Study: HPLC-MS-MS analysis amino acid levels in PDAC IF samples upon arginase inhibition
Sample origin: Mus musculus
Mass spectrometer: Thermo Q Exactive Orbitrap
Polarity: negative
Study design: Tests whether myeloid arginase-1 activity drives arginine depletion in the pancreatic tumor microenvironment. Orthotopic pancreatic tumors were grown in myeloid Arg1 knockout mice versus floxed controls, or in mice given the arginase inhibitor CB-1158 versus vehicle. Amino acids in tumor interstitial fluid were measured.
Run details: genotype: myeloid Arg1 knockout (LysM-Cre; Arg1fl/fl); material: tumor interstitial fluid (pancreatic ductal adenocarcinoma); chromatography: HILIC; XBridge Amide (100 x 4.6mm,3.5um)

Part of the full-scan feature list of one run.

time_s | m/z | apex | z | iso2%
391 | 145.087 | 1.7e5 | - | -
391 | 307.067 | 1.3e5 | - | -
391 | 226.903 | 1.3e5 | - | -
391 | 383.003 | 1.3e5 | - | -
391 | 147.066 | 1.1e5 | - | -
391 | 280.067 | 1.1e5 | - | -
391 | 218.031 | 1.0e5 | - | -
391 | 209.097 | 8.3e4 | - | -
391 | 99.005 | 8.0e4 | - | -
391 | 140.983 | 6.9e4 | - | -
391 | 221.030 | 6.2e4 | - | -
391 | 226.959 | 5.9e4 | - | -
391 | 368.964 | 5.8e4 | - | -
391 | 68.998 | 5.2e4 | - | -
391 | 228.899 | 4.5e4 | - | -
391 | 247.004 | 3.8e4 | - | -
393 | 364.053 | 7.9e5 | 1 | 67
393 | 102.020 | 6.7e5 | - | -
393 | 383.047 | 6.6e5 | 1 | -
393 | 83.014 | 5.2e5 | - | -
393 | 190.054 | 4.9e5 | - | -
393 | 251.041 | 3.4e5 | - | -
393 | 235.997 | 3.0e5 | - | -
393 | 382.063 | 2.9e5 | - | -
393 | 270.986 | 2.1e5 | - | -
393 | 175.025 | 2.0e5 | - | -
393 | 122.086 | 1.7e5 | - | -
393 | 325.078 | 1.5e5 | - | -
393 | 382.082 | 1.4e5 | - | -
393 | 255.012 | 1.4e5 | - | -
393 | 226.981 | 1.3e5 | - | -
393 | 181.012 | 1.1e5 | - | -
393 | 237.994 | 1.1e5 | - | -
393 | 381.079 | 9.0e4 | - | -
393 | 292.031 | 7.9e4 | - | -
393 | 227.037 | 7.9e4 | - | -
393 | 94.030 | 6.8e4 | - | -
393 | 291.036 | 5.9e4 | - | -
393 | 227.355 | 5.4e4 | - | -
393 | 330.998 | 5.0e4 | - | -
393 | 230.968 | 4.2e4 | - | -
394 | 196.986 | 3.0e5 | - | -
394 | 154.058 | 6.7e4 | - | -
394 | 162.041 | 6.2e4 | - | -
394 | 227.033 | 5.9e4 | - | -
394 | 288.013 | 5.8e4 | - | -
394 | 321.083 | 4.7e4 | - | -
394 | 288.997 | 4.6e4 | - | -
396 | 137.025 | 1.6e5 | - | -
396 | 129.024 | 7.6e4 | - | -
396 | 99.012 | 5.6e4 | - | -
396 | 373.078 | 5.5e4 | - | -
396 | 67.019 | 5.1e4 | - | -
396 | 88.988 | 4.0e4 | - | -
397 | 181.051 | 2.2e5 | - | -
397 | 130.015 | 1.8e5 | - | -
397 | 204.101 | 1.6e5 | - | -
397 | 142.994 | 1.3e5 | - | -
397 | 127.004 | 1.1e5 | - | -
397 | 116.935 | 9.6e4 | - | -
397 | 141.011 | 8.8e4 | - | -
397 | 305.013 | 5.8e4 | - | -
397 | 143.991 | 3.6e4 | - | -
397 | 138.988 | 3.5e4 | - | -
397 | 122.000 | 3.1e4 | - | -
399 | 151.061 | 6.0e5 | 1 | -
399 | 177.041 | 3.6e5 | - | -
399 | 314.980 | 1.7e5 | - | -
399 | 299.007 | 1.5e5 | - | -
399 | 118.015 | 9.7e4 | - | -
399 | 355.068 | 5.1e4 | - | -
399 | 146.018 | 5.1e4 | - | -
399 | 171.875 | 4.6e4 | - | -
399 | 142.041 | 3.9e4 | - | -
399 | 148.062 | 3.8e4 | - | -
399 | 412.958 | 3.6e4 | - | -
400 | 267.108 | 4.5e5 | 1 | -
400 | 124.040 | 1.6e5 | - | -
400 | 201.113 | 1.1e5 | - | -
400 | 220.996 | 9.0e4 | - | -
400 | 235.974 | 7.8e4 | - | -
400 | 171.028 | 7.7e4 | - | -
400 | 262.057 | 6.2e4 | - | -
400 | 95.025 | 4.9e4 | - | -
400 | 61.020 | 4.6e4 | - | -
400 | 374.993 | 4.3e4 | - | -
400 | 141.062 | 4.1e4 | - | -
400 | 207.088 | 4.0e4 | - | -
400 | 368.066 | 3.9e4 | - | -
401 | 201.026 | 6.9e5 | - | -
401 | 245.030 | 2.1e5 | - | -
401 | 238.994 | 1.2e5 | - | -
401 | 142.975 | 1.2e5 | - | -
401 | 94.981 | 9.9e4 | - | -
401 | 238.049 | 8.6e4 | - | -
401 | 202.072 | 6.4e4 | - | -
401 | 329.063 | 5.8e4 | - | -
401 | 174.993 | 4.6e4 | - | -
401 | 350.056 | 3.9e4 | - | -
401 | 165.092 | 2.9e4 | - | -
401 | 243.160 | 2.8e4 | - | -
403 | 326.111 | 7.0e5 | 1 | -
403 | 192.034 | 1.9e5 | - | -
403 | 195.087 | 1.8e5 | - | -
403 | 320.045 | 1.3e5 | - | -
403 | 311.052 | 1.1e5 | - | -
403 | 338.055 | 1.1e5 | - | -
403 | 245.013 | 1.1e5 | - | -
403 | 196.041 | 8.4e4 | - | -
403 | 180.042 | 3.4e4 | - | -
403 | 156.938 | 3.1e4 | - | -
403 | 316.089 | 2.3e4 | - | -
404 | 134.047 | 5.9e5 | 1 | -
404 | 302.066 | 4.2e5 | 1 | 29
404 | 89.022 | 1.8e5 | - | -
404 | 321.148 | 1.3e5 | - | -
404 | 266.089 | 1.3e5 | - | -
404 | 113.036 | 9.4e4 | - | -
404 | 309.047 | 8.9e4 | - | -
404 | 150.035 | 8.3e4 | - | -
404 | 340.035 | 8.0e4 | - | -
404 | 101.061 | 7.6e4 | - | -
404 | 315.011 | 7.5e4 | - | -
404 | 187.002 | 6.6e4 | - | -
404 | 163.061 | 5.6e4 | - | -
404 | 180.088 | 5.1e4 | - | -
404 | 330.985 | 4.9e4 | - | -
404 | 93.046 | 4.4e4 | - | -
404 | 139.051 | 4.0e4 | - | -
406 | 217.034 | 4.7e5 | - | -
406 | 303.084 | 4.5e5 | - | -
406 | 233.008 | 4.3e5 | - | -
406 | 295.067 | 3.3e5 | - | -
406 | 277.056 | 2.8e5 | - | -
406 | 146.028 | 2.8e5 | - | -
406 | 192.990 | 2.4e5 | - | -
406 | 309.026 | 2.4e5 | - | -
406 | 196.029 | 2.3e5 | - | -
406 | 178.018 | 1.9e5 | - | -
406 | 127.001 | 1.8e5 | - | -
406 | 306.058 | 1.5e5 | - | -
406 | 138.056 | 1.3e5 | - | -
406 | 293.052 | 1.2e5 | - | -
406 | 293.020 | 9.5e4 | - | -
406 | 203.023 | 9.1e4 | - | -
406 | 194.987 | 9.0e4 | - | -
406 | 202.027 | 6.9e4 | - | -
406 | 89.037 | 6.3e4 | - | -
406 | 277.181 | 4.2e4 | - | -
406 | 251.079 | 4.2e4 | - | -
406 | 341.039 | 4.0e4 | - | -
406 | 390.998 | 4.0e4 | - | -
407 | 136.028 | 7.1e5 | - | -
407 | 208.964 | 2.9e5 | - | -
407 | 223.020 | 1.8e5 | - | -
407 | 190.051 | 1.8e5 | - | -
407 | 186.114 | 1.4e5 | - | -
407 | 210.961 | 1.0e5 | - | -
407 | 158.995 | 8.9e4 | - | -
407 | 92.025 | 7.8e4 | - | -
407 | 89.048 | 6.8e4 | - | -
407 | 148.044 | 6.2e4 | - | -
407 | 89.055 | 6.0e4 | - | -
407 | 91.051 | 4.6e4 | - | -
407 | 116.025 | 4.4e4 | - | -
407 | 143.046 | 3.6e4 | - | -
407 | 166.984 | 3.4e4 | - | -
409 | 96.970 | 4.8e5 | - | -
409 | 137.892 | 1.9e5 | - | -
409 | 120.038 | 1.9e5 | - | -
409 | 176.039 | 1.7e5 | - | -
409 | 258.992 | 1.6e5 | - | -
409 | 165.020 | 1.5e5 | - | -
409 | 266.922 | 1.1e5 | - | -
409 | 282.896 | 8.0e4 | - | -
409 | 86.000 | 6.6e4 | - | -
409 | 284.894 | 6.2e4 | - | -
409 | 241.012 | 3.6e4 | - | -
410 | 192.959 | 5.3e5 | - | -
410 | 135.895 | 5.2e5 | - | -
410 | 132.947 | 5.0e5 | - | -
410 | 286.925 | 3.8e5 | - | -
410 | 288.922 | 3.7e5 | - | -
410 | 245.007 | 3.7e5 | - | -
410 | 162.839 | 2.5e5 | - | -
410 | 150.887 | 2.4e5 | - | -
410 | 160.842 | 2.3e5 | - | -
410 | 304.896 | 2.3e5 | - | -
410 | 132.900 | 2.2e5 | - | -
410 | 152.884 | 2.1e5 | - | -
410 | 166.861 | 1.9e5 | - | -
410 | 194.956 | 1.6e5 | - | -
410 | 228.981 | 1.6e5 | - | -
410 | 98.967 | 1.6e5 | - | -
410 | 207.051 | 1.6e5 | - | -
410 | 168.858 | 1.5e5 | - | -
410 | 184.832 | 1.4e5 | - | -
410 | 182.835 | 1.1e5 | - | -
410 | 228.984 | 9.9e4 | - | -
410 | 250.948 | 7.9e4 | - | -
410 | 229.121 | 6.1e4 | - | -
410 | 89.037 | 5.5e4 | - | -
410 | 227.355 | 5.5e4 | - | -
410 | 121.040 | 4.9e4 | - | -
410 | 228.863 | 3.8e4 | - | -
411 | 128.892 | 9.2e5 | 1 | 103
411 | 116.973 | 8.2e5 | - | -
411 | 163.840 | 4.2e5 | - | -
411 | 165.837 | 3.7e5 | - | -
411 | 162.843 | 3.4e5 | - | -
411 | 132.886 | 3.2e5 | - | -
411 | 132.868 | 3.1e5 | - | -
411 | 164.840 | 2.8e5 | - | -
411 | 118.970 | 2.2e5 | - | -
411 | 244.023 | 2.1e5 | - | -
411 | 213.017 | 1.9e5 | - | -
411 | 166.835 | 1.5e5 | - | -
411 | 220.971 | 1.3e5 | - | -
411 | 244.096 | 1.2e5 | - | -
411 | 154.934 | 1.1e5 | - | -
411 | 247.004 | 1.1e5 | - | -
411 | 167.835 | 1.1e5 | - | -
411 | 215.015 | 9.5e4 | - | -
411 | 214.997 | 8.7e4 | - | -
411 | 176.981 | 8.5e4 | - | -
411 | 162.023 | 7.5e4 | - | -
411 | 157.908 | 7.1e4 | - | -
411 | 186.829 | 5.2e4 | - | -
411 | 161.009 | 5.0e4 | - | -
411 | 167.035 | 5.0e4 | - | -
411 | 172.908 | 4.3e4 | - | -
411 | 178.978 | 3.7e4 | - | -
411 | 99.045 | 3.6e4 | - | -
411 | 185.118 | 3.2e4 | - | -
413 | 208.935 | 8.7e5 | - | -
413 | 144.870 | 6.2e5 | - | -
413 | 146.867 | 5.5e5 | - | -
413 | 168.914 | 3.8e5 | - | -
413 | 210.932 | 3.5e5 | - | -
413 | 170.911 | 2.7e5 | - | -
413 | 148.864 | 1.9e5 | - | -
413 | 152.002 | 1.4e5 | - | -
413 | 152.937 | 1.1e5 | - | -
413 | 155.911 | 9.2e4 | - | -
413 | 180.034 | 7.2e4 | - | -
413 | 151.007 | 4.6e4 | - | -
413 | 250.981 | 4.2e4 | - | -
414 | 330.919 | 7.2e4 | - | -
414 | 88.994 | 5.7e4 | - | -
414 | 327.233 | 5.1e4 | - | -
414 | 215.165 | 4.5e4 | - | -
414 | 312.909 | 3.9e4 | - | -
414 | 295.228 | 3.6e4 | - | -
414 | 331.264 | 3.2e4 | - | -
414 | 319.229 | 2.8e4 | - | -
416 | 128.072 | 1.0e5 | - | -
416 | 239.165 | 9.6e4 | - | -
416 | 331.140 | 3.3e4 | - | -
416 | 311.295 | 2.1e4 | - | -
417 | 86.025 | 1.0e5 | - | -
417 | 305.249 | 2.6e4 | - | -
417 | 116.043 | 2.1e4 | - | -
419 | 148.007 | 1.0e5 | - | -
419 | 367.244 | 4.8e4 | - | -
419 | 262.060 | 3.8e4 | - | -
419 | 409.104 | 3.7e4 | - | -
419 | 126.987 | 3.1e4 | - | -
419 | 229.145 | 2.6e4 | - | -
419 | 176.961 | 2.0e4 | - | -
419 | 385.200 | 2.0e4 | - | -
420 | 124.992 | 8.6e5 | - | -
420 | 328.484 | 6.1e4 | - | -
420 | 128.074 | 3.5e4 | - | -
420 | 78.919 | 2.3e4 | - | -
420 | 216.906 | 1.9e4 | - | -
422 | 75.009 | 9.0e5 | - | -
422 | 72.943 | 8.3e5 | - | -
422 | 140.976 | 5.0e5 | - | -
422 | 142.973 | 4.6e5 | - | -
422 | 87.973 | 3.2e5 | - | -
422 | 195.976 | 2.7e5 | - | -
422 | 193.979 | 2.5e5 | - | -
422 | 89.970 | 2.3e5 | - | -
422 | 144.970 | 1.4e5 | - | -
422 | 197.973 | 1.3e5 | - | -
422 | 74.940 | 1.3e5 | - | -
422 | 125.946 | 1.3e5 | - | -
422 | 123.949 | 1.1e5 | - | -
422 | 108.920 | 5.5e4 | - | -
422 | 127.944 | 4.3e4 | - | -
422 | 301.982 | 4.2e4 | - | -
422 | 91.967 | 3.9e4 | - | -
422 | 354.986 | 3.5e4 | - | -
422 | 246.982 | 2.7e4 | - | -
422 | 462.990 | 2.6e4 | - | -
422 | 250.976 | 2.5e4 | - | -
422 | 327.486 | 2.4e4 | - | -
422 | 61.990 | 2.2e4 | - | -
422 | 95.994 | 1.8e4 | - | -
423 | 339.210 | 1.1e5 | - | -
423 | 329.483 | 6.3e4 | - | -
423 | 106.923 | 5.4e4 | - | -
423 | 330.482 | 4.6e4 | - | -
423 | 248.979 | 4.2e4 | - | -
423 | 303.980 | 3.8e4 | - | -
423 | 333.221 | 1.9e4 | - | -
425 | 131.035 | 6.4e5 | - | -
425 | 164.012 | 5.0e5 | - | -
425 | 96.987 | 4.0e5 | - | -
425 | 159.066 | 1.7e5 | - | -
425 | 166.009 | 1.6e5 | - | -
425 | 83.051 | 1.5e5 | - | -
425 | 169.029 | 1.1e5 | - | -
425 | 134.049 | 9.1e4 | - | -
425 | 112.999 | 6.1e4 | - | -
425 | 181.027 | 5.3e4 | - | -
425 | 152.996 | 5.2e4 | - | -
425 | 197.022 | 5.0e4 | - | -
425 | 128.018 | 4.3e4 | - | -
425 | 128.052 | 3.7e4 | - | -
425 | 128.028 | 3.6e4 | - | -
425 | 138.020 | 3.5e4 | - | -
425 | 100.040 | 3.0e4 | - | -
425 | 171.042 | 2.9e4 | - | -
426 | 158.082 | 9.5e5 | 1 | -
426 | 144.067 | 5.3e5 | 1 | -
426 | 102.020 | 4.1e5 | - | -
426 | 319.241 | 2.1e5 | - | -
426 | 173.082 | 2.0e5 | - | -
426 | 172.958 | 1.8e5 | - | -
426 | 129.032 | 1.5e5 | - | -
426 | 365.247 | 1.4e5 | - | -
426 | 198.954 | 1.2e5 | - | -
426 | 252.942 | 1.0e5 | - | -
426 | 317.225 | 6.4e4 | - | -
426 | 82.972 | 6.2e4 | - | -
426 | 315.210 | 5.9e4 | - | -
426 | 101.061 | 5.5e4 | - | -
428 | 229.048 | 5.5e5 | - | -
428 | 114.031 | 4.7e5 | - | -
428 | 130.957 | 4.5e5 | - | -
428 | 244.023 | 4.4e5 | - | -
428 | 195.010 | 3.7e5 | - | -
428 | 88.004 | 3.5e5 | - | -
428 | 139.985 | 3.4e5 | - | -
428 | 189.034 | 3.1e5 | - | -
428 | 220.971 | 3.0e5 | - | -
428 | 188.093 | 2.9e5 | - | -
428 | 187.020 | 2.8e5 | - | -
428 | 162.843 | 2.6e5 | - | -
428 | 231.045 | 2.5e5 | - | -
428 | 165.040 | 2.5e5 | - | -
428 | 172.098 | 2.3e5 | - | -
428 | 131.045 | 2.3e5 | - | -
428 | 164.840 | 2.2e5 | - | -
428 | 246.020 | 1.6e5 | - | -
428 | 158.034 | 1.5e5 | - | -
428 | 167.834 | 1.4e5 | - | -
428 | 167.989 | 1.4e5 | - | -
428 | 159.030 | 1.3e5 | - | -
428 | 97.004 | 1.1e5 | - | -
428 | 171.066 | 1.0e5 | - | -
428 | 156.030 | 9.1e4 | - | -
428 | 155.046 | 8.3e4 | - | -
428 | 253.085 | 5.7e4 | - | -
429 | 190.036 | 6.5e5 | - | -
429 | 85.030 | 5.6e5 | - | -
429 | 217.003 | 4.5e5 | - | -
429 | 148.991 | 4.1e5 | - | -
429 | 132.946 | 3.7e5 | - | -
429 | 239.059 | 3.7e5 | - | -
429 | 118.054 | 3.4e5 | - | -
429 | 130.015 | 3.3e5 | - | -
429 | 165.837 | 3.3e5 | - | -
429 | 246.992 | 2.8e5 | - | -
429 | 183.007 | 2.3e5 | - | -
429 | 144.002 | 2.2e5 | - | -
429 | 283.068 | 2.2e5 | - | -
429 | 230.997 | 2.0e5 | - | -
429 | 118.970 | 2.0e5 | - | -
429 | 136.020 | 1.9e5 | - | -
429 | 72.993 | 1.7e5 | - | -
429 | 132.900 | 1.4e5 | - | -
429 | 215.129 | 1.2e5 | - | -
429 | 110.025 | 1.0e5 | - | -
429 | 172.025 | 9.9e4 | - | -
429 | 149.046 | 8.5e4 | - | -
429 | 124.988 | 8.5e4 | - | -
429 | 416.023 | 8.1e4 | - | -
429 | 201.113 | 7.2e4 | - | -
429 | 163.061 | 5.9e4 | - | -
431 | 189.000 | 5.8e5 | - | -
431 | 178.051 | 5.4e5 | - | -
431 | 233.030 | 5.3e5 | - | -
431 | 245.007 | 4.3e5 | - | -
431 | 115.004 | 3.8e5 | - | -
431 | 418.326 | 2.8e5 | - | -
431 | 222.969 | 2.3e5 | - | -
431 | 136.035 | 2.2e5 | - | -
431 | 83.014 | 2.1e5 | - | -
